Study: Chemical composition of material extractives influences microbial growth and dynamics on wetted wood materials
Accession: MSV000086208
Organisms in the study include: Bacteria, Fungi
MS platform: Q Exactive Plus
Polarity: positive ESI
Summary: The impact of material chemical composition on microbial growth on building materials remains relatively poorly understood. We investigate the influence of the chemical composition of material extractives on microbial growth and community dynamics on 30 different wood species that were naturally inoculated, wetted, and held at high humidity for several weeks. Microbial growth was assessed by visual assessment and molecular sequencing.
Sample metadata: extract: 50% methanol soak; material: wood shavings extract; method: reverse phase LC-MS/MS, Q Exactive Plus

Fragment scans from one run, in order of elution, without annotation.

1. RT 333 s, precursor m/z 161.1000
big peaks: 84.9595 118.0316 133.0646 | mid-size peaks: 75.0260 92.0524 113.9634 | small peaks: 56.9424 72.9369 74.0420 76.0254 87.0441 97.9686 98.9612 99.9690 101.0598 114.9563 114.9655 115.9637 117.0696 117.9797 119.0317 119.0853 120.0283 125.9863 136.0423 141.9585

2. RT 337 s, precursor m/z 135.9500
big peaks: 73.0647 | mid-size peaks: 89.0596 | small peaks: 56.9422 72.9369 74.0680 74.9526 117.0911 118.0316

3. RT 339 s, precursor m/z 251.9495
big peaks: 120.0569 149.0234 | mid-size peaks: 113.9636 130.9666 163.0751 194.9408 | small peaks: 59.0493 89.0396 95.0850 98.9838 101.0596 105.0332 106.1089 112.9553 121.0601 125.0592 150.0269 152.0469 154.9669 161.9983 177.0920 217.1063

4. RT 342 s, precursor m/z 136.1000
big peaks: 73.0647 | mid-size peaks: 89.0596 | small peaks: 56.9424 72.9371 74.0680 74.9527 75.0260 81.0698 90.9476 91.0542 92.0525 118.0317 118.9424

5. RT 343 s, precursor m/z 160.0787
big peaks: 113.9635 | mid-size peaks: 75.0260 97.9686 118.0317 | small peaks: 56.9424 72.9370 74.0419 92.0525 127.9792 133.0646 136.0423 141.9584

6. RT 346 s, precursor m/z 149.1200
big peaks: 59.0493 73.0647 | mid-size peaks: 121.0283 130.9663 132.0035 | small peaks: 65.0385 72.9369 74.0678 84.9597 87.0437 89.9398 104.0085 105.0333 112.9557 113.9403 113.9635 122.0192

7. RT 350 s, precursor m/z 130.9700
big peaks: 72.9370 84.0806 | mid-size peaks: 73.0646 75.0260 113.9636 | small peaks: 79.0751 81.8778 84.0443 85.0840 88.0041 88.0753 88.1121 90.9475 93.0362 115.1541 115.9639 125.8677

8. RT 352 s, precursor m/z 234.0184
big peaks: 173.0808 217.1069 | mid-size peaks: 111.0440 113.9636 155.0701 189.0207 | small peaks: 72.9371 83.0491 100.1121 101.0597 116.9632 117.9712 131.9506 144.9951 145.9667 163.0051 175.9770 199.0960 207.0305 218.1104

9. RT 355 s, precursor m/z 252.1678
big peaks: 120.0569 130.9663 149.0235 | mid-size peaks: 113.9635 154.9671 | small peaks: 59.0493 61.9861 90.0919 98.9841 105.0336 110.9772 112.9562 121.0600 150.0263 152.0461 163.0754 194.9415

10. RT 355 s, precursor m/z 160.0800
big peaks: 113.9636 | mid-size peaks: 75.0260 92.0525 97.9687 118.0317 | small peaks: 56.9424 72.9370 74.0420 127.9791 133.0646 136.0425 141.9584

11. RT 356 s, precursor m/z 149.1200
big peaks: 59.0493 73.0647 | mid-size peaks: 121.0282 130.9662 132.0033 | small peaks: 65.0384 72.9368 74.0679 80.9924 84.9593 87.0439 89.9398 93.0331 96.0329 104.0085 105.0332 112.9555 113.9400 122.0191

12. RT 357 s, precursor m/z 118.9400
big peaks: 91.0541 | mid-size peaks: 75.0260 76.0254 77.0227 | small peaks: 56.9422 56.9648 58.0651 72.9368 76.0292 77.0050 78.9972 88.0042 102.0128 115.9639 118.9426
